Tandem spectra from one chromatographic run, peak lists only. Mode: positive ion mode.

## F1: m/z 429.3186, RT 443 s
strong (>30%): 429.320
medium (5-30%): 168.950 173.010 176.981 226.895 302.862 311.293 354.179 371.188 398.875

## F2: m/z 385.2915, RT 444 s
strong (>30%): 385.290
medium (5-30%): 113.058 145.025 166.943 175.985 207.076 212.833 256.883 290.990 292.348

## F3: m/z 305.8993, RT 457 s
strong (>30%): 121.014 171.014 190.875
medium (5-30%): 153.003 155.021 172.862 208.885 215.904 226.894 236.878

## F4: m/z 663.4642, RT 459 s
strong (>30%): 663.462
medium (5-30%): 279.156 313.886 335.232 408.822 442.276 524.085 538.708 566.932 621.448

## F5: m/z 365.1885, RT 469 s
strong (>30%): 279.106 281.118 283.135 297.115 299.129 301.146 319.156 337.167
medium (5-30%): 151.021 165.036

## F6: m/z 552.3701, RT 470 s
strong (>30%): 283.138 299.131 301.147 319.155 320.162 337.168
medium (5-30%): 115.959 133.969 297.119 550.629

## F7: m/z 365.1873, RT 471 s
strong (>30%): 279.106 281.118 283.133 295.097 297.115 299.128 301.144 319.157 337.168
medium (5-30%): 215.037

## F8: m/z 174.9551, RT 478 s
strong (>30%): 90.904 92.900
medium (5-30%): 89.966 94.895 94.941 96.894 110.912 131.930 149.938 157.996

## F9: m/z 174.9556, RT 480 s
strong (>30%): 90.903 92.900
medium (5-30%): 80.937 96.898 113.952 118.907 118.942 126.976 149.943 151.939

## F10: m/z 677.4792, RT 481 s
strong (>30%): 677.474
medium (5-30%): 172.963 254.122 256.931 355.070 371.141 393.296 437.492 441.242 454.795

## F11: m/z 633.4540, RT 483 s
strong (>30%): 633.454
medium (5-30%): 119.972 123.121 308.800 417.235 426.169 473.523 479.725 563.341 589.127

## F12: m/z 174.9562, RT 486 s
strong (>30%): 90.903 92.900
medium (5-30%): 93.902 94.897 108.067 111.909 116.971 133.925 149.938 150.943

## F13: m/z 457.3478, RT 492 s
strong (>30%): 457.345
medium (5-30%): 142.979 166.950 200.016 270.862 287.855 312.739 337.181 355.193 413.761

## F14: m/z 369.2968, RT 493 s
strong (>30%): 369.296
medium (5-30%): 128.966 129.053 151.150 176.986 177.166 200.988 287.073 314.330 329.177

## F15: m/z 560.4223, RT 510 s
strong (>30%): 560.420
medium (5-30%): 89.063 125.990 134.063 176.984 183.032 271.897 326.837 389.168 407.802

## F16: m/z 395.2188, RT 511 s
strong (>30%): 174.991 189.005 307.134 309.149 311.167 325.145 327.161 329.176 330.178 347.187

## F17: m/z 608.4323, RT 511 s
strong (>30%): 311.165 329.177 347.188 365.199
medium (5-30%): 312.171 327.164 330.181 345.192 348.190 366.198

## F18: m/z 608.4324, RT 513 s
strong (>30%): 311.167 327.162 329.178 347.187
medium (5-30%): 309.151 312.170 330.181 348.192 365.198 366.196

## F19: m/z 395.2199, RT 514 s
strong (>30%): 174.989 307.134 309.151 311.166 325.148 327.162 329.177 347.187
medium (5-30%): 170.994 330.180

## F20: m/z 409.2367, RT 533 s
strong (>30%): 172.987 173.010 181.057 189.005 190.998 325.182 339.163 341.177 343.192 361.201

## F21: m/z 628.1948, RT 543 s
strong (>30%): 223.064 225.042 285.010 299.063 355.067
medium (5-30%): 167.057 281.051 341.017 357.061 371.101

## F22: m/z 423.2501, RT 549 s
strong (>30%): 158.996 173.011 174.991 189.004 191.004 339.192 355.193 357.207 359.209 375.218

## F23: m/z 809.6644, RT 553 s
strong (>30%): 809.663
weak (<5%): 188.847 210.998 212.990 247.020 479.386 695.451 752.977 770.674 771.683

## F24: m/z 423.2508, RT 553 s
strong (>30%): 158.994 170.994 174.991 185.010 201.021 337.182 355.193 357.208 375.219 376.223

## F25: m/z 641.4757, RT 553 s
strong (>30%): 641.476
medium (5-30%): 74.080 164.989 199.023 220.093 232.002 599.294 603.484 609.371 637.312

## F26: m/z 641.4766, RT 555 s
strong (>30%): 641.477
medium (5-30%): 121.019 153.000 173.138 215.005 215.986 428.318 625.414 625.593 639.440

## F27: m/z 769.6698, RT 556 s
strong (>30%): 213.007 229.002 769.669
medium (5-30%): 179.001 194.998 197.014 198.994 210.992 214.985 247.014

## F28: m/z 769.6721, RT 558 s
strong (>30%): 194.998 197.010 213.008 229.003 769.668
medium (5-30%): 164.988 179.001 180.980 198.993 247.010

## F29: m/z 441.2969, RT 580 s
strong (>30%): 184.895 441.296
medium (5-30%): 132.997 139.081 140.143 149.129 157.084 176.006 205.118 214.959

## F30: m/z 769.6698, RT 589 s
strong (>30%): 179.000 194.995 213.006 229.001 769.670
medium (5-30%): 164.984 197.013 198.991 210.991 281.107

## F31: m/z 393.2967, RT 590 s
strong (>30%): 149.022 175.079 393.296
medium (5-30%): 107.980 134.096 135.099 154.152 155.089 184.887 324.259

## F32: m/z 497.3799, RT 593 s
strong (>30%): 497.380
medium (5-30%): 158.963 162.902 196.128 333.154 455.310 456.319 494.564 495.484 495.559

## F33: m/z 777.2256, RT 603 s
strong (>30%): 299.059 355.070 356.072 359.029 415.036 429.087
medium (5-30%): 223.064 357.066 360.029 371.099

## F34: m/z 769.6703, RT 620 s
strong (>30%): 213.006 229.001 769.673
medium (5-30%): 179.002 194.996 197.010 199.017 210.992 247.012 281.104

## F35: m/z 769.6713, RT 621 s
strong (>30%): 194.998 213.006 229.002 769.671
medium (5-30%): 178.999 180.983 197.011 197.975 230.002 247.010

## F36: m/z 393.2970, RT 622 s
strong (>30%): 111.083 123.115 134.047 134.095 135.097 149.022 189.007 190.155 281.174 358.781

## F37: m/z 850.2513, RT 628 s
strong (>30%): 299.063 355.069 359.031
medium (5-30%): 223.063 285.008 356.069 357.063 361.027 371.102 429.090

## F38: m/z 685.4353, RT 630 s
strong (>30%): 685.439
medium (5-30%): 89.060 93.070 111.133 221.174 227.206 445.719 513.330 552.314 683.454

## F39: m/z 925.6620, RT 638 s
strong (>30%): 115.111 117.091 173.153 185.133 186.124 214.153 233.174 272.192 809.677
medium (5-30%): 231.195

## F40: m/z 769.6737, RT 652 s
strong (>30%): 179.000 197.012 210.990 213.004 214.984 229.000 247.011 769.669
medium (5-30%): 164.984 194.996

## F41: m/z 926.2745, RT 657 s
strong (>30%): 115.112 117.095 175.136 214.156 233.178 299.062 311.218 355.071 356.069 429.092

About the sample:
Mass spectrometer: maXis
Material: 137 standards mixture
Method: maXis, positive mode
Run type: standard
Dose: 100pM
Project: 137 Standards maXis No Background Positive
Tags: 137 Standards, Calibration Curve
